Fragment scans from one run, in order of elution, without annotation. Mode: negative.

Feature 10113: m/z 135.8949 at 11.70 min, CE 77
> [74.024,16]
> [91.051,100]
> [118.033,5]
> [119.017,25]
> [135.895,14]

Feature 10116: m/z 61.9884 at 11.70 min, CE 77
> [45.994,6]
> [61.988,100]

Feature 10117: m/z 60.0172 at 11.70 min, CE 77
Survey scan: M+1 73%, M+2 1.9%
> [60.017,100]

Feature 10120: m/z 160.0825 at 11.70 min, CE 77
> [88.932,23]
> [90.047,19]
> [92.091,22]
> [98.063,67]
> [117.929,37]
> [143.056,35]
> [160.082,100]

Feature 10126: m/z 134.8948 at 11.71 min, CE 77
> [90.047,1]
> [91.051,1]
> [99.926,12]
> [118.014,1]
> [132.938,1]
> [134.895,100]

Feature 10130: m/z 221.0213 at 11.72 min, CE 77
> [61.988,30]
> [91.051,33]
> [119.016,19]
> [136.044,100]

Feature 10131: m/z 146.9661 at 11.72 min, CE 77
> [47.151,4]
> [53.667,4]
> [61.988,100]
> [103.060,5]
> [130.622,5]

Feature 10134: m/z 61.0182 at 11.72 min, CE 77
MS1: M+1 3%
> [60.994,1]
> [61.018,100]

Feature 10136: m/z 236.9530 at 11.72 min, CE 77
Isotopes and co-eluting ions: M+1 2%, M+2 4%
> [99.926,26]
> [100.934,4]
> [116.929,100]

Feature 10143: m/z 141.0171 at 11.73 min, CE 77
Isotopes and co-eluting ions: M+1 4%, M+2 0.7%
> [59.014,100]

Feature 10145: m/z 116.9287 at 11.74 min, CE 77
> [73.030,10]
> [99.009,3]
> [99.926,36]
> [116.929,100]

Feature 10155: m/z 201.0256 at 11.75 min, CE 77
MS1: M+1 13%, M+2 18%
> [50.733,3]
> [59.014,100]
> [87.151,4]
> [101.830,4]
> [129.353,4]
> [157.036,10]

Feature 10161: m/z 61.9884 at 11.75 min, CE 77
> [45.994,7]
> [61.988,100]

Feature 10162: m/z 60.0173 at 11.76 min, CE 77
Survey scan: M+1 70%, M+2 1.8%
> [60.017,100]

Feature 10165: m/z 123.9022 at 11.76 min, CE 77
> [51.115,4]
> [55.677,4]
> [58.863,4]
> [91.744,4]
> [94.030,7]
> [123.902,100]

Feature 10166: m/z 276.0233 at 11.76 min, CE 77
> [168.993,100]
> [171.008,77]
> [185.025,55]
> [197.001,43]
> [229.015,60]

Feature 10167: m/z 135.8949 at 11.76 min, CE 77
> [74.024,14]
> [91.051,100]
> [100.926,3]
> [118.034,6]
> [119.017,26]
> [135.895,22]

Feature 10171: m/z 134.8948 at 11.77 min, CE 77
> [42.922,1]
> [85.108,1]
> [90.047,1]
> [91.050,1]
> [99.926,15]
> [118.014,1]
> [134.895,100]

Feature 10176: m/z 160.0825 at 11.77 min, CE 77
> [85.059,17]
> [98.063,48]
> [100.915,12]
> [115.089,17]
> [117.929,25]
> [143.056,32]
> [160.082,100]

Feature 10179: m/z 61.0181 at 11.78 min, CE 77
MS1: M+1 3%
> [61.018,100]

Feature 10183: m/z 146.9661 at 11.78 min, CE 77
> [45.994,3]
> [61.988,100]

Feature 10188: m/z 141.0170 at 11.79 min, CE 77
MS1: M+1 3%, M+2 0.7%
> [59.014,100]

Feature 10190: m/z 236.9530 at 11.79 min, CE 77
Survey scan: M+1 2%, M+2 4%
> [70.075,3]
> [83.868,3]
> [99.926,31]
> [100.934,5]
> [116.929,100]
> [160.872,4]
> [162.917,4]

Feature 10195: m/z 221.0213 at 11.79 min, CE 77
> [51.004,21]
> [61.989,33]
> [65.030,19]
> [91.051,40]
> [115.870,18]
> [136.044,100]

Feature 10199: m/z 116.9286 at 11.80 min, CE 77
> [73.030,42]
> [99.009,5]
> [99.926,29]
> [116.929,100]

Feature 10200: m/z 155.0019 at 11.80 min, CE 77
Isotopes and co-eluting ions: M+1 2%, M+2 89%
> [65.389,100]

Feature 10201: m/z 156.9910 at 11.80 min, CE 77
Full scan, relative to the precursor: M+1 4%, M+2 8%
> [59.014,100]
> [66.065,7]
> [114.934,9]

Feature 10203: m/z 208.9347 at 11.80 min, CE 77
> [68.643,77]
> [71.646,100]
> [132.786,97]
> [161.695,81]
> [180.979,75]

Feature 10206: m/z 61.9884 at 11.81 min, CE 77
> [45.994,6]
> [61.988,100]

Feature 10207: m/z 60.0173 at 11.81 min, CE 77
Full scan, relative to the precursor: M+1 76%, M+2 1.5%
> [60.017,100]

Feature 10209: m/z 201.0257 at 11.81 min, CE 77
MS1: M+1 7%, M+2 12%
> [59.014,100]
> [147.861,4]
> [157.037,4]
> [201.026,6]

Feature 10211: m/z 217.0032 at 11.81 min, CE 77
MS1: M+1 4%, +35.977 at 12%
> [59.014,100]
> [63.716,8]
> [72.225,10]
> [77.979,8]
> [174.993,31]

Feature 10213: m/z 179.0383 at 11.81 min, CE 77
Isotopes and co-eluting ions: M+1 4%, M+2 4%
> [46.882,99]
> [60.724,90]
> [83.278,98]
> [97.091,88]
> [103.901,96]
> [116.792,94]
> [152.445,100]

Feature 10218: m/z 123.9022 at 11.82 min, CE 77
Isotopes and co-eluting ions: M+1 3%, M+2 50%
> [48.380,4]
> [56.515,4]
> [77.522,4]
> [94.031,5]
> [112.227,4]
> [123.902,100]

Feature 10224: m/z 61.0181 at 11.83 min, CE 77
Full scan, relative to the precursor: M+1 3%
> [61.018,100]

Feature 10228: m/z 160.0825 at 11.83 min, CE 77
> [53.985,18]
> [98.007,20]
> [98.063,66]
> [100.926,22]
> [115.090,30]
> [117.930,26]
> [143.056,46]
> [160.083,100]

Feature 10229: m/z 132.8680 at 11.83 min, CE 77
> [56.006,4]
> [71.014,7]
> [115.004,11]
> [132.868,100]

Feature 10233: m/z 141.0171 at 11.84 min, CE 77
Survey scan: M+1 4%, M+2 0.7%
> [59.014,100]

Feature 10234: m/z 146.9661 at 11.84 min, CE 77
> [45.994,5]
> [61.988,100]

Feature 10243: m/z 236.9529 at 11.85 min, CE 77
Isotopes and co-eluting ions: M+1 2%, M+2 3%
> [59.014,6]
> [99.926,42]
> [116.929,100]
> [139.002,5]
> [177.905,4]
> [194.980,4]

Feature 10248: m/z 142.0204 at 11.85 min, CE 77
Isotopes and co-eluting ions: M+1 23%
> [59.014,74]
> [60.017,100]
> [60.926,14]
> [61.714,16]
> [83.380,14]
> [94.586,16]
> [110.730,15]
> [134.694,18]

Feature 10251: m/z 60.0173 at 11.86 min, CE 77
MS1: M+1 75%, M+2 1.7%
> [60.017,100]

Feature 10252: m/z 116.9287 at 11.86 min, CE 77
> [73.030,100]
> [99.009,9]
> [116.929,9]

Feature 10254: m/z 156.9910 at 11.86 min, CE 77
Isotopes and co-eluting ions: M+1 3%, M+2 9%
> [43.237,7]
> [59.014,100]
> [78.756,7]
> [94.293,8]
> [111.480,7]

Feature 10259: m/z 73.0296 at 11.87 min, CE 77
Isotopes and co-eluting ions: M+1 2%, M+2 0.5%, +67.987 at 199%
> [73.030,100]

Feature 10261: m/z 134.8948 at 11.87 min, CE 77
> [51.992,1]
> [99.926,12]
> [134.895,100]

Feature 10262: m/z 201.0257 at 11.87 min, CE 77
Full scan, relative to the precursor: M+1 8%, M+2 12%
> [59.014,100]
> [157.035,7]
> [191.019,3]
> [201.027,6]

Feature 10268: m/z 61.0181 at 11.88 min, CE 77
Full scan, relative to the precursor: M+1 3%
> [61.018,100]

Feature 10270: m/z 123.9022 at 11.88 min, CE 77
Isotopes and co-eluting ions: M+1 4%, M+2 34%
> [41.878,5]
> [51.475,6]
> [68.332,5]
> [81.146,5]
> [94.030,9]
> [117.402,5]
> [123.902,100]

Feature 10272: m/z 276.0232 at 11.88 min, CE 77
> [96.972,28]
> [136.045,35]
> [168.994,72]
> [171.009,100]
> [229.014,31]

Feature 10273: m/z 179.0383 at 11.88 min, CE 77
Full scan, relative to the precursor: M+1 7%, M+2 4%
> [49.535,83]
> [65.941,87]
> [69.697,100]
> [72.105,79]
> [109.483,87]

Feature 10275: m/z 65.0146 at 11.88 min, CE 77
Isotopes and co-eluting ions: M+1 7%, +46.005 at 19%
> [61.698,5]
> [65.015,100]

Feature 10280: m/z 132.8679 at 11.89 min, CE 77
> [53.889,5]
> [65.654,5]
> [71.014,6]
> [132.868,100]

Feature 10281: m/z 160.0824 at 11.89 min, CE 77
> [88.694,34]
> [98.063,59]
> [143.056,53]
> [160.083,100]

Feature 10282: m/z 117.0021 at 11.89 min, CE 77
> [73.030,100]
> [99.009,9]

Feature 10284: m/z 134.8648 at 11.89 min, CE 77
> [54.787,6]
> [89.837,7]
> [99.926,70]
> [134.866,100]

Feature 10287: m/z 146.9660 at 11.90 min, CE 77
> [45.994,4]
> [61.988,100]

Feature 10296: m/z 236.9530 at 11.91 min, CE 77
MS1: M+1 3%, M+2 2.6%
> [59.014,5]
> [99.926,30]
> [100.934,6]
> [116.929,100]
> [139.002,18]
> [162.916,7]
> [207.853,5]

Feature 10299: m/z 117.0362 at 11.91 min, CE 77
> [73.030,100]
> [99.009,9]

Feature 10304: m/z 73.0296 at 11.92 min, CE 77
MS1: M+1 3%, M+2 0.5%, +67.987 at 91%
> [73.030,100]

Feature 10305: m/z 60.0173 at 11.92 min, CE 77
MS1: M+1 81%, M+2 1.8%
> [60.017,100]

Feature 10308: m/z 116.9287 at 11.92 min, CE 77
> [73.030,100]
> [99.009,10]

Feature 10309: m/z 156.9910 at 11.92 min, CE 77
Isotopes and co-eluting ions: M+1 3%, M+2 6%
> [59.014,100]
> [114.137,9]
> [115.128,7]

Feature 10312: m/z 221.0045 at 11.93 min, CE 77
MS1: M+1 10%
> [72.005,15]
> [79.045,14]
> [119.089,14]
> [136.044,21]
> [139.001,100]

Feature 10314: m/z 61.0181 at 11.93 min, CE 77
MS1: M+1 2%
> [61.018,100]

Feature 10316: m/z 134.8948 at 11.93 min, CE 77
> [97.933,1]
> [99.926,18]
> [134.895,100]

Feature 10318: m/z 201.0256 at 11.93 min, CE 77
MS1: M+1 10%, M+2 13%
> [59.014,100]
> [110.940,4]
> [157.036,5]
> [158.040,5]
> [201.026,7]

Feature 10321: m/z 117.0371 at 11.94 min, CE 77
> [73.030,100]
> [99.009,11]

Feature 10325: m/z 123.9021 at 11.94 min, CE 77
> [41.331,5]
> [96.746,4]
> [105.817,5]
> [111.287,5]
> [123.902,100]

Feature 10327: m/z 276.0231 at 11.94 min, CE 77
> [76.903,51]
> [104.988,42]
> [105.962,47]
> [119.858,43]
> [136.044,79]
> [168.993,100]
> [171.010,93]
> [182.047,40]
> [229.011,57]

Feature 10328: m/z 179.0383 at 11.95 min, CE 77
> [48.967,100]
> [98.874,79]
> [172.122,77]

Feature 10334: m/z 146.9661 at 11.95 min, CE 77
> [45.993,4]
> [61.988,100]

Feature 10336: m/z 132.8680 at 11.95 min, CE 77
> [71.014,7]
> [97.931,8]
> [115.004,10]
> [132.868,100]

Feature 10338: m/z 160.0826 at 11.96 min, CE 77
> [50.604,33]
> [52.756,32]
> [98.063,62]
> [143.056,34]
> [160.083,100]

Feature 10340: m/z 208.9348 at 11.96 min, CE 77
> [50.345,86]
> [57.426,83]
> [80.938,87]
> [99.131,96]
> [112.293,80]
> [131.285,100]
> [137.544,84]

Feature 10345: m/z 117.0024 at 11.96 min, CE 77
> [73.030,100]
> [99.009,10]

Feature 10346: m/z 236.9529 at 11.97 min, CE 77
> [56.017,10]
> [89.106,8]
> [99.926,31]
> [100.934,10]
> [116.929,100]
> [139.001,17]

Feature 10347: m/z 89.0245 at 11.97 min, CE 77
> [43.019,44]
> [89.025,100]

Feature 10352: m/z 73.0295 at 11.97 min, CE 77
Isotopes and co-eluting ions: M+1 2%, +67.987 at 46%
> [73.030,100]

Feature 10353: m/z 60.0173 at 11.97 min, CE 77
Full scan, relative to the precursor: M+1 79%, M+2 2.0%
> [60.017,100]

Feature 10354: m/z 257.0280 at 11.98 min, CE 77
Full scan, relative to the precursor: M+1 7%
> [73.030,36]
> [99.009,6]
> [117.020,100]

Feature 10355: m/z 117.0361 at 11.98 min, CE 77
> [73.030,100]
> [99.009,10]

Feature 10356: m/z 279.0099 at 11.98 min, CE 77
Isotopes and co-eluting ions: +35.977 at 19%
> [54.767,8]
> [66.384,8]
> [73.030,35]
> [74.849,9]
> [117.019,100]
> [147.199,9]
> [171.576,9]

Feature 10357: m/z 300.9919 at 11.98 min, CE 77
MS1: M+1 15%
> [77.900,12]
> [128.098,13]
> [139.002,100]
> [194.816,13]
> [215.906,11]
> [300.993,73]

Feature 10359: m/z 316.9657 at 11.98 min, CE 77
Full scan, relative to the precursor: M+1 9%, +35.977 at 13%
> [93.101,10]
> [139.001,100]
> [154.977,11]
> [286.842,11]
> [316.966,46]

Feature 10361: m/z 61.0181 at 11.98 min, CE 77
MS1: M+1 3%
> [61.018,100]

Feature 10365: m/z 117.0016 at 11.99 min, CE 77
> [73.030,100]
> [99.009,10]

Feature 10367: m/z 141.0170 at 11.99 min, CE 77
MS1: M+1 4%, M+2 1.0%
> [59.014,100]
> [60.017,84]
> [87.974,20]
> [138.085,22]

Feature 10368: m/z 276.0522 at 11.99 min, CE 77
> [57.001,31]
> [136.044,100]
> [168.841,29]
> [168.994,54]
> [171.009,60]

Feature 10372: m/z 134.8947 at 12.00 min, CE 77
> [71.071,1]
> [99.926,13]
> [114.921,1]
> [134.895,100]

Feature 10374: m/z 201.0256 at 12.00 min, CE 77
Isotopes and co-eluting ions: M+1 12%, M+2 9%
> [59.014,100]
> [61.017,5]
> [83.986,4]
> [157.035,7]

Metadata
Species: Escherichia coli
MS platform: Thermo Orbitrap Exploris 240
Sample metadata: material: bacterial cell pellet; treatment: untreated growth control; time: 4 h; strain: clinical isolate
Title: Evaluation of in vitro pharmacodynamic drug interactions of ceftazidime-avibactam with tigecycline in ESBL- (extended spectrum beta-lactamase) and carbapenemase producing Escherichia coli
